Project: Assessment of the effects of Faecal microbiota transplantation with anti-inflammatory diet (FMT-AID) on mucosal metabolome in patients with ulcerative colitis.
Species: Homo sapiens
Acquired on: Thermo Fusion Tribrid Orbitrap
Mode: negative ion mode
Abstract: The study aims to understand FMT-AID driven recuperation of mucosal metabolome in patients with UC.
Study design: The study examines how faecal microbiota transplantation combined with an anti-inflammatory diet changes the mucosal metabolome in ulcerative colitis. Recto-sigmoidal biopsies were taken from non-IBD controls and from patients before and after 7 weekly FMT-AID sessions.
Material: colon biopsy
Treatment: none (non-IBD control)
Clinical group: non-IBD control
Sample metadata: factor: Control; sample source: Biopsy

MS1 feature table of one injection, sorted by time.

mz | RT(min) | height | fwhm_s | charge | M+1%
253.9892 | 8.28 | 1.3e4 | 10 | - | -
173.0820 | 8.30 | 2.3e5 | 9 | - | -
398.1070 | 8.30 | 1.3e5 | 7 | - | -
297.1349 | 8.30 | 9.3e4 | 10 | - | -
381.1168 | 8.30 | 8.1e4 | 7 | - | -
527.3212 | 8.30 | 5.5e4 | 7 | - | -
194.9243 | 8.30 | 5.0e4 | 241 | - | -
239.0539 | 8.30 | 4.6e4 | 16 | - | -
299.9948 | 8.30 | 3.6e4 | 7 | - | -
235.9955 | 8.30 | 2.4e4 | 10 | - | -
361.1511 | 8.30 | 1.8e4 | 7 | - | -
315.0088 | 8.30 | 1.6e4 | 75 | - | -
364.1256 | 8.33 | 3.7e4 | 184 | - | -
229.9162 | 8.33 | 1.7e4 | 143 | - | -
191.9316 | 8.33 | 1.2e4 | 24 | - | -
317.1149 | 8.36 | 4.5e4 | 17 | - | -
238.0724 | 8.36 | 4.4e4 | 10 | - | -
189.1133 | 8.39 | 1.3e5 | 12 | - | -
169.0143 | 8.39 | 5.0e4 | 141 | - | -
452.9239 | 8.39 | 1.9e4 | 54 | - | -
319.1304 | 8.39 | 1.6e4 | 7 | - | -
231.1241 | 8.42 | 9.9e4 | 10 | - | -
432.1819 | 8.42 | 4.9e4 | 9 | - | -
222.9505 | 8.42 | 1.4e4 | 29 | - | -
161.9136 | 8.42 | 1.2e4 | 42 | - | -
193.0507 | 8.45 | 1.6e5 | 9 | - | -
194.9059 | 8.45 | 5.0e4 | 158 | - | -
210.0409 | 8.45 | 2.2e4 | 139 | - | -
261.0372 | 8.45 | 2.0e4 | 19 | - | -
153.0921 | 8.45 | 1.6e4 | 16 | - | -
199.0071 | 8.45 | 1.6e4 | 75 | - | -
277.0675 | 8.48 | 1.0e5 | 5 | - | -
125.0972 | 8.48 | 7.4e4 | 7 | - | -
237.1135 | 8.48 | 3.7e4 | 7 | - | -
259.1192 | 8.48 | 2.3e4 | 12 | - | -
572.2664 | 8.48 | 2.0e4 | 9 | - | -
167.1078 | 8.48 | 1.7e4 | 16 | - | -
403.0252 | 8.48 | 1.5e4 | 66 | - | -
452.2794 | 8.48 | 1.2e4 | 52 | - | -
168.0303 | 8.51 | 1.1e5 | 10 | - | -
115.9187 | 8.51 | 2.4e4 | 49 | - | -
291.1465 | 8.51 | 1.5e4 | 19 | - | -
181.0871 | 8.51 | 1.3e4 | 31 | - | -
243.1241 | 8.54 | 1.1e5 | 12 | 1 | 14
183.1028 | 8.54 | 4.2e4 | 10 | - | -
337.1236 | 8.54 | 3.5e4 | 9 | - | -
527.2986 | 8.54 | 3.5e4 | 12 | 1 | 39
255.1144 | 8.54 | 2.9e4 | 14 | - | -
331.1307 | 8.54 | 2.7e4 | 9 | - | -
478.2951 | 8.54 | 2.0e4 | 77 | - | -
596.2859 | 8.54 | 1.4e4 | 10 | - | -
359.1257 | 8.56 | 2.2e5 | 7 | 1 | 17
241.0734 | 8.56 | 1.6e5 | 7 | - | -
213.0746 | 8.56 | 1.2e5 | 7 | - | -
245.1398 | 8.56 | 7.4e4 | 7 | - | -
456.2613 | 8.56 | 5.7e4 | 12 | - | -
522.2486 | 8.56 | 5.4e4 | 9 | - | -
228.0098 | 8.56 | 5.2e4 | 9 | - | -
211.0978 | 8.56 | 4.8e4 | 10 | - | -
183.0048 | 8.56 | 4.5e4 | 21 | - | -
203.1290 | 8.56 | 2.8e4 | 10 | - | -
317.1512 | 8.59 | 4.7e4 | 17 | - | -
376.2349 | 8.59 | 3.4e4 | 9 | - | -
189.9316 | 8.59 | 2.9e4 | 252 | - | -
187.1340 | 8.59 | 2.6e4 | 10 | - | -
344.0070 | 8.59 | 2.2e4 | 87 | - | -
288.1458 | 8.59 | 1.2e4 | 12 | - | -
528.2828 | 8.62 | 1.0e5 | 10 | 1 | 33
347.0351 | 8.62 | 6.5e4 | 73 | - | -
182.0459 | 8.62 | 6.2e4 | 14 | - | -
243.0433 | 8.62 | 4.6e4 | 7 | - | -
528.2263 | 8.62 | 3.5e4 | 10 | - | -
289.1661 | 8.62 | 2.3e4 | 7 | - | -
484.1598 | 8.62 | 1.8e4 | 7 | - | -
295.1193 | 8.62 | 1.6e4 | 12 | - | -
185.0820 | 8.65 | 7.5e4 | 30 | - | -
467.1696 | 8.65 | 5.2e4 | 9 | - | -
469.2105 | 8.65 | 4.0e4 | 7 | - | -
231.1605 | 8.65 | 3.5e4 | 12 | - | -
384.9361 | 8.65 | 3.0e4 | 215 | - | -
275.1505 | 8.65 | 2.3e4 | 12 | - | -
159.9469 | 8.65 | 1.5e4 | 108 | - | -
814.3863 | 8.65 | 1.4e4 | 10 | - | -
267.1244 | 8.65 | 1.3e4 | 16 | - | -
199.0977 | 8.68 | 2.7e5 | 7 | - | -
214.1450 | 8.68 | 2.4e5 | 5 | - | -
192.9289 | 8.68 | 1.3e5 | 273 | - | -
360.2400 | 8.68 | 7.0e4 | 9 | - | -
329.0244 | 8.68 | 4.2e4 | 66 | - | -
177.0558 | 8.68 | 2.9e4 | 9 | - | -
148.9389 | 8.68 | 2.6e4 | 276 | - | -
273.1350 | 8.68 | 2.5e4 | 26 | - | -
148.9187 | 8.68 | 2.4e4 | 257 | - | -
140.9860 | 8.71 | 8.5e4 | 219 | - | -
166.9986 | 8.71 | 6.9e4 | 126 | - | -
319.1669 | 8.71 | 6.4e4 | 12 | - | -
146.9234 | 8.71 | 5.8e4 | 54 | - | -
328.9042 | 8.71 | 3.9e4 | 228 | - | -
436.2845 | 8.71 | 2.6e4 | 63 | - | -
476.1719 | 8.71 | 1.6e4 | 36 | - | -
207.9676 | 8.71 | 1.5e4 | 175 | - | -
281.1037 | 8.71 | 1.5e4 | 12 | - | -
195.0664 | 8.74 | 9.1e4 | 9 | - | -
345.0194 | 8.74 | 5.0e4 | 85 | - | -
155.0714 | 8.74 | 2.3e4 | 17 | - | -
355.1043 | 8.74 | 2.2e4 | 26 | - | -
100.9260 | 8.74 | 1.5e4 | 174 | - | -
333.9387 | 8.74 | 1.5e4 | 101 | - | -
688.3143 | 8.74 | 1.4e4 | 9 | - | -
240.9289 | 8.74 | 1.3e4 | 189 | - | -
209.0822 | 8.77 | 6.3e4 | 7 | - | -
338.0107 | 8.77 | 6.1e4 | 7 | - | -
239.0929 | 8.77 | 3.6e4 | 10 | - | -
223.0286 | 8.77 | 3.1e4 | 12 | - | -
306.9196 | 8.77 | 2.6e4 | 203 | - | -
343.0037 | 8.80 | 1.3e5 | 85 | - | -
152.0353 | 8.80 | 1.3e5 | 28 | - | -
740.3205 | 8.80 | 1.1e5 | 7 | - | -
245.1399 | 8.80 | 8.7e4 | 7 | - | -
258.1715 | 8.80 | 7.8e4 | 9 | - | -
146.9234 | 8.80 | 6.1e4 | 28 | - | -
227.0904 | 8.80 | 5.2e4 | 5 | - | -
118.0410 | 8.80 | 4.1e4 | 9 | - | -
345.1562 | 8.80 | 3.7e4 | 9 | - | -
399.2398 | 8.80 | 3.1e4 | 19 | - | -
134.0611 | 8.80 | 2.1e4 | 10 | - | -
207.0301 | 8.80 | 1.6e4 | 45 | - | -
222.0022 | 8.83 | 1.2e5 | 35 | - | -
178.0510 | 8.83 | 5.2e4 | 12 | - | -
205.0120 | 8.83 | 4.0e4 | 30 | - | -
219.9472 | 8.83 | 3.1e4 | 33 | - | -
93.0346 | 8.83 | 2.9e4 | 33 | - | -
257.0494 | 8.83 | 2.2e4 | 54 | - | -
115.9239 | 8.83 | 1.6e4 | 50 | - | -
348.0385 | 8.83 | 1.4e4 | 49 | - | -
116.9315 | 8.83 | 1.4e4 | 12 | - | -
374.9074 | 8.83 | 1.3e4 | 43 | - | -
497.2195 | 8.85 | 1.4e5 | 5 | - | -
289.1564 | 8.85 | 3.0e4 | 9 | - | -
102.9335 | 8.85 | 2.5e4 | 196 | - | -
257.1399 | 8.85 | 2.5e4 | 42 | - | -
269.1037 | 8.85 | 2.3e4 | 14 | - | -
262.9121 | 8.85 | 2.0e4 | 228 | - | -
254.0133 | 8.85 | 1.5e4 | 64 | - | -
395.1641 | 8.88 | 2.7e5 | 7 | 1 | 19
223.0957 | 8.88 | 7.7e4 | 7 | - | -
253.1450 | 8.88 | 4.5e4 | 7 | - | -
267.1242 | 8.88 | 1.9e4 | 30 | - | -
409.2245 | 8.88 | 1.9e4 | 23 | - | -
344.1578 | 8.88 | 1.7e4 | 37 | - | -
213.1135 | 8.91 | 1.3e5 | 9 | - | -
387.2398 | 8.91 | 1.3e5 | 7 | - | -
293.1613 | 8.91 | 1.1e5 | 10 | - | -
257.1664 | 8.91 | 6.9e4 | 10 | - | -
265.1087 | 8.91 | 4.0e4 | 7 | - | -
379.1884 | 8.91 | 3.6e4 | 10 | - | -
301.1564 | 8.91 | 2.3e4 | 7 | - | -
245.1763 | 8.91 | 1.5e4 | 16 | - | -
185.1184 | 8.94 | 5.5e4 | 28 | - | -
243.8901 | 8.94 | 1.9e4 | 153 | - | -
708.1912 | 8.94 | 1.8e4 | 10 | - | -
299.0270 | 8.94 | 1.7e4 | 16 | - | -
330.8998 | 8.94 | 1.7e4 | 217 | - | -
393.1024 | 8.94 | 1.4e4 | 63 | - | -
725.3573 | 8.97 | 4.9e4 | 7 | - | -
692.8386 | 8.97 | 4.6e4 | 7 | 2 | 64
187.0072 | 8.97 | 3.3e4 | 78 | - | -
243.0335 | 8.97 | 2.1e4 | 71 | - | -
251.0929 | 8.97 | 2.1e4 | 23 | - | -
345.2291 | 8.97 | 1.7e4 | 33 | - | -
197.0204 | 8.97 | 1.6e4 | 7 | - | -
185.9113 | 8.97 | 1.5e4 | 87 | - | -
383.2085 | 8.97 | 1.4e4 | 45 | - | -
173.8944 | 8.97 | 1.3e4 | 9 | - | -
223.0979 | 9.00 | 1.8e5 | 7 | - | -
269.1400 | 9.00 | 6.7e4 | 10 | - | -
291.1720 | 9.00 | 4.7e4 | 7 | - | -
215.9219 | 9.00 | 4.4e4 | 99 | - | -
343.2134 | 9.00 | 3.0e4 | 33 | - | -
115.9183 | 9.00 | 2.9e4 | 47 | - | -
360.2402 | 9.00 | 1.7e4 | 7 | - | -
207.0665 | 9.00 | 1.3e4 | 28 | - | -
309.1025 | 9.00 | 1.2e4 | 26 | - | -
259.1821 | 9.03 | 9.4e4 | 9 | - | -
299.0138 | 9.03 | 5.4e4 | 80 | - | -
381.2041 | 9.03 | 5.3e4 | 9 | - | -
209.1186 | 9.03 | 4.2e4 | 9 | - | -
191.9189 | 9.03 | 3.3e4 | 77 | - | -
208.9217 | 9.03 | 3.3e4 | 64 | - | -
750.3524 | 9.03 | 3.1e4 | 10 | - | -
198.9317 | 9.03 | 3.0e4 | 92 | - | -
662.1489 | 9.03 | 3.0e4 | 7 | - | -
303.1720 | 9.03 | 2.7e4 | 9 | - | -
415.2348 | 9.03 | 2.6e4 | 9 | - | -
302.1980 | 9.03 | 2.4e4 | 12 | - | -
196.0617 | 9.03 | 1.5e4 | 16 | - | -
134.9218 | 9.03 | 1.2e4 | 35 | - | -
371.2448 | 9.06 | 2.3e5 | 7 | - | -
135.8948 | 9.06 | 4.0e4 | 56 | - | -
287.1507 | 9.06 | 4.0e4 | 10 | - | -
